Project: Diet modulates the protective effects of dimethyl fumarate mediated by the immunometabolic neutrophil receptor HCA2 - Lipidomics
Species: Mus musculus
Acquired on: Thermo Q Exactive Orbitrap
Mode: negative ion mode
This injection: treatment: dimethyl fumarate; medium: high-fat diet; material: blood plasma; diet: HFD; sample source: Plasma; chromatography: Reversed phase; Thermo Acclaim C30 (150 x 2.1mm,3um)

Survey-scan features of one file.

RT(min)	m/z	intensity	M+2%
15.47	765.6058	1.2e5	-
15.47	882.5799	1.2e5	-
15.47	978.6451	1.1e5	-
15.47	950.5670	8.8e4	-
15.47	620.6013	8.7e4	-
15.47	654.5617	8.5e4	-
15.47	828.7417	7.9e4	-
15.47	1036.7010	7.9e4	-
15.47	1046.6321	6.7e4	-
15.47	850.6482	6.2e4	-
15.47	1114.6206	4.6e4	-
15.52	910.6576	5.2e5	-
15.52	894.6623	2.5e5	-
15.52	814.6796	2.4e5	-
15.52	866.6298	2.0e5	-
15.52	890.6300	1.5e5	-
15.52	1139.5837	1.1e5	39
15.52	1146.6125	7.1e4	-
15.52	880.6912	6.9e4	-
15.52	1323.5587	6.3e4	-
15.52	1673.5277	4.6e4	-
15.52	1673.3676	4.3e4	-
15.52	1017.6243	4.0e4	-
15.52	1411.5344	3.8e4	-
15.52	1486.5525	3.6e4	-
15.52	1070.5951	3.4e4	-
15.56	1197.6151	5.2e5	32
15.56	1265.6017	3.9e5	33
15.56	1333.5891	2.9e5	37
15.56	1003.6085	1.4e5	-
15.56	1143.6450	1.2e5	-
15.56	1211.6329	1.1e5	-
15.56	1051.6108	1.0e5	-
15.56	1071.5955	9.5e4	-
15.56	1806.3268	8.1e4	-
15.56	874.6667	7.9e4	-
15.56	1078.6278	7.8e4	-
15.56	1670.3551	7.5e4	-
15.56	1275.5561	7.4e4	-
15.56	1738.3380	7.3e4	79
15.56	394.8912	7.0e4	-
15.56	1874.3141	6.5e4	103
15.56	1942.3007	6.2e4	78
15.56	1483.5826	6.0e4	-
15.56	1808.3366	5.7e4	-
15.56	901.7044	5.6e4	-
15.56	1348.6089	5.5e4	-
15.56	2146.2664	5.1e4	-
15.56	908.6783	5.0e4	-
15.56	1343.5452	4.9e4	-
15.56	962.6489	4.6e4	-
15.56	1011.6456	4.5e4	-
15.56	1055.6223	4.4e4	-
15.56	798.6032	3.5e4	-
15.59	1401.5768	2.1e5	36
15.59	915.6368	1.3e5	-
15.59	1161.7382	1.1e5	23
15.59	1537.5538	1.1e5	51
15.59	1207.5707	9.5e4	-
15.59	1415.5946	7.5e4	58
15.59	1214.6021	6.7e4	-
15.59	1391.5467	5.7e4	-
15.59	2080.2818	5.5e4	-
15.59	1191.5993	4.6e4	-
15.59	1325.5642	4.5e4	-
15.59	1350.5744	4.5e4	-
15.59	1418.5621	4.3e4	-
15.59	1259.5844	4.1e4	-
15.59	987.6353	3.9e4	-
15.59	2078.2729	3.8e4	-
15.61	1469.5657	1.5e5	-
15.61	1279.6189	1.1e5	29
15.61	1119.5974	1.1e5	-
15.61	1605.5406	8.5e4	-
15.61	1255.5720	7.4e4	-
15.61	1551.5715	5.8e4	-
15.61	1282.5868	5.1e4	-
15.61	1459.5357	5.1e4	-
15.61	814.6000	4.5e4	-
15.61	843.6640	4.0e4	-
15.61	1527.5230	3.9e4	87
15.61	1077.6656	3.7e4	-
15.64	673.3786	8.0e4	-
15.64	663.3492	7.5e4	-
15.64	1187.7532	5.1e4	-
15.64	1123.6108	4.7e4	-
15.64	944.6743	4.4e4	-
15.67	527.4067	2.2e5	-
15.67	527.4813	1.6e5	-
15.67	792.5928	9.8e4	-
15.67	527.5014	8.7e4	-
15.67	874.8676	3.9e4	-
15.67	527.3832	3.8e4	-
15.67	842.6309	3.4e4	-
15.69	1564.9100	1.2e5	45
15.69	1383.8758	1.1e5	37
15.69	1347.6079	8.3e4	-
15.69	1632.8953	5.9e4	-
15.69	1451.8648	4.7e4	-
15.69	1619.5553	3.4e4	-
15.72	1004.7295	3.4e4	-
15.75	710.6336	6.0e5	12
15.75	700.6049	2.0e5	-
15.75	874.5985	1.9e5	20
15.75	637.5917	1.7e5	-
15.75	864.6152	1.4e5	-
15.75	727.6241	1.4e5	-
15.75	942.5858	8.6e4	-
15.75	1010.5737	7.4e4	-
15.75	804.5776	5.2e4	-
15.75	1078.5610	4.9e4	-
15.75	1146.5471	4.2e4	-
15.75	754.6604	4.1e4	-
15.75	734.8301	3.8e4	-
15.75	795.6118	3.6e4	-
15.77	833.6789	5.7e5	15
15.77	886.6580	3.9e5	17
15.77	939.6832	2.4e5	17
15.77	1007.6706	1.5e5	23
15.77	1075.6580	1.3e5	-
15.77	752.5631	1.3e5	-
15.77	811.6724	1.1e5	-
15.77	773.6558	9.2e4	-
15.77	726.5478	8.3e4	-
15.77	654.5827	7.7e4	-
15.77	702.6023	7.4e4	-
15.77	970.7320	7.2e4	-
15.77	591.5861	7.2e4	-
15.77	1144.6475	6.6e4	-
15.77	1037.6402	5.5e4	-
15.77	1039.7262	4.8e4	-
15.77	627.5620	4.5e4	-
15.77	605.8898	4.2e4	-
15.77	944.7164	3.6e4	-
15.77	632.9264	3.4e4	-
15.81	808.6708	2.8e5	-
15.81	782.6110	2.1e5	16
15.81	1036.7566	1.3e5	-
15.81	901.6662	1.2e5	-
15.81	922.6599	8.8e4	-
15.81	969.6534	7.5e4	-
15.81	668.5786	6.9e4	-
15.81	954.6458	6.8e4	-
15.81	990.7505	5.6e4	-
15.81	1090.6220	4.3e4	-
15.81	885.7127	4.2e4	-
15.81	1105.6255	4.1e4	-
15.81	850.5990	4.1e4	-
15.81	1104.7430	3.8e4	-
15.81	1022.6341	3.7e4	-
15.84	678.6079	2.3e5	11
15.84	812.6667	1.8e5	20
15.84	632.6015	1.5e5	-
15.84	695.5981	8.4e4	-
15.84	892.6467	7.6e4	-
15.84	692.6228	6.1e4	-
15.84	860.8512	5.2e4	-
15.84	744.5951	4.9e4	-
15.87	856.6273	1.1e5	-
15.87	928.8388	3.7e4	-
15.90	884.6029	4.2e4	-
15.90	782.8348	3.6e4	-
15.92	674.5884	3.0e5	39
15.92	701.6082	2.5e5	-
15.92	816.6160	1.9e5	-
15.95	728.6451	1.0e5	-
15.95	790.6005	7.3e4	-
15.95	752.6039	6.3e4	-
15.95	882.6633	5.4e4	-
15.95	918.6647	5.2e4	-
15.95	1298.6278	4.2e4	-
15.95	497.1399	3.7e4	-
15.95	1569.5754	3.5e4	-
15.95	1149.6505	3.5e4	-
15.95	1529.5392	3.5e4	-
15.95	1488.5686	3.4e4	-
15.99	877.7036	6.5e5	21
15.99	890.6960	4.8e5	15
15.99	842.6753	2.8e5	-
15.99	1390.5804	2.4e5	-
15.99	1267.6180	2.0e5	13
15.99	945.6894	1.5e5	46
15.99	1243.5739	1.4e5	-
15.99	958.6855	1.4e5	-
15.99	1134.6165	1.1e5	-
15.99	880.6668	8.9e4	-
15.99	784.6689	8.7e4	-
15.99	1338.5775	8.2e4	-
15.99	1013.6789	7.7e4	-
15.99	1313.5596	6.5e4	-
15.99	817.6792	6.4e4	-
15.99	669.5807	6.0e4	-
15.99	1662.5319	5.6e4	-
15.99	1094.6691	5.6e4	-
15.99	1081.6671	5.4e4	-
15.99	1542.5398	4.7e4	-
15.99	932.7941	4.4e4	-
15.99	1407.5698	4.3e4	-
15.99	2068.2908	4.2e4	-
15.99	1451.5431	4.2e4	-
